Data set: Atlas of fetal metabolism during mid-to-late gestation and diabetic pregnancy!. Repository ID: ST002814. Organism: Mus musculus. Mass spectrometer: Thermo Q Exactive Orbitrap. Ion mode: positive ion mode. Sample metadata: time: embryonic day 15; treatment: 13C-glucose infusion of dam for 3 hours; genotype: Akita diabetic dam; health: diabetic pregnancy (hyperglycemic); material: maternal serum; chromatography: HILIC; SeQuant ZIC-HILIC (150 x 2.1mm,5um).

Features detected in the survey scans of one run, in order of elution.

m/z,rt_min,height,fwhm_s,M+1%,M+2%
211.105,5.92,1.5e5,22,-,-
354.201,5.92,1.0e5,32,-,-
969.030,5.92,1.0e5,44,-,-
873.728,5.92,8.9e4,16,-,-
969.252,5.92,8.0e4,22,-,-
219.133,5.92,7.2e4,35,-,-
246.094,5.92,4.0e4,28,-,-
187.143,5.92,3.5e4,16,-,-
113.108,5.92,2.9e4,16,-,-
236.149,5.92,2.8e4,19,-,-
831.116,5.92,2.4e4,37,-,-
184.060,5.92,1.7e4,19,-,-
117.068,5.97,3.8e5,29,13,8
116.054,5.97,3.5e5,13,6,-
116.076,5.97,3.3e5,26,13,15
286.175,5.97,9.6e4,35,-,-
133.076,5.97,9.1e4,32,-,-
117.087,5.97,7.6e4,22,-,-
117.077,5.97,6.6e4,35,-,-
871.925,5.97,6.2e4,54,-,-
248.112,5.97,5.8e4,25,-,-
871.626,5.97,4.7e4,63,-,-
160.034,5.97,4.4e4,19,-,-
157.097,5.97,4.3e4,51,-,-
154.026,5.97,4.0e4,19,-,-
71.069,5.97,3.9e4,29,-,-
174.148,5.97,2.8e4,22,-,-
107.830,5.97,2.5e4,41,-,-
177.024,5.97,2.0e4,16,-,-
970.809,6.02,3.8e5,44,-,-
229.154,6.02,2.8e5,25,13,-
116.088,6.02,2.7e5,26,-,-
116.077,6.02,2.2e5,22,-,-
971.031,6.02,2.0e5,41,-,-
116.080,6.02,1.9e5,22,-,-
116.062,6.02,1.9e5,22,-,-
147.044,6.02,1.1e5,25,-,-
133.043,6.02,1.0e5,22,-,-
968.139,6.02,7.1e4,35,255,-
874.029,6.02,7.0e4,19,-,-
133.065,6.02,6.8e4,19,-,-
498.279,6.02,3.7e4,25,-,-
290.159,6.02,3.0e4,16,-,-
970.921,6.08,2.7e5,41,-,-
133.078,6.08,1.1e5,25,-,-
226.044,6.08,9.9e4,25,-,-
123.044,6.08,9.5e4,25,-,-
266.122,6.08,9.1e4,29,-,-
873.927,6.08,9.0e4,19,-,-
970.030,6.08,8.7e4,54,-,-
119.049,6.08,8.4e4,25,-,-
182.109,6.08,7.9e4,19,-,-
873.827,6.08,7.7e4,38,-,-
190.143,6.08,5.5e4,22,-,-
297.144,6.08,5.2e4,19,-,-
309.147,6.08,5.1e4,26,-,-
969.364,6.08,4.8e4,32,-,-
871.524,6.08,4.2e4,29,-,-
988.703,6.08,3.9e4,35,-,-
115.064,6.08,3.9e4,19,-,-
117.107,6.08,3.1e4,29,-,-
90.092,6.08,3.0e4,211,-,-
165.113,6.08,2.5e4,72,-,-
107.818,6.08,2.1e4,28,-,-
90.055,6.13,3.7e5,28,-,-
143.081,6.13,2.6e5,25,-,-
160.156,6.13,2.2e5,29,-,-
314.134,6.13,2.1e5,19,-,-
204.062,6.13,1.4e5,25,-,-
279.100,6.13,1.3e5,25,-,-
393.167,6.13,1.2e5,25,-,-
968.250,6.13,1.1e5,44,218,-
971.254,6.13,1.0e5,35,39,-
875.431,6.13,9.1e4,41,-,-
134.057,6.13,8.7e4,25,-,-
265.113,6.13,8.0e4,19,-,-
875.332,6.13,7.5e4,41,105,-
171.016,6.13,6.5e4,28,-,-
160.108,6.13,6.3e4,16,-,-
797.248,6.13,5.2e4,25,-,-
116.048,6.13,4.2e4,32,-,-
988.480,6.13,3.8e4,51,118,-
231.062,6.13,3.5e4,19,-,-
107.842,6.13,3.4e4,22,-,-
220.036,6.13,3.3e4,22,-,-
366.129,6.13,3.0e4,22,-,-
874.331,6.13,2.8e4,47,-,-
382.125,6.13,2.6e4,13,-,-
161.092,6.19,2.6e5,22,-,-
970.142,6.19,2.2e5,48,54,19
968.694,6.19,1.8e5,25,-,-
254.123,6.19,1.1e5,25,-,-
182.053,6.19,9.1e4,16,-,-
875.230,6.19,7.7e4,45,111,-
748.227,6.19,6.7e4,25,47,-
193.094,6.19,6.6e4,88,-,-
182.147,6.19,6.6e4,22,-,-
875.029,6.19,5.3e4,25,-,-
123.040,6.19,5.1e4,85,-,-
183.078,6.19,4.3e4,25,-,-
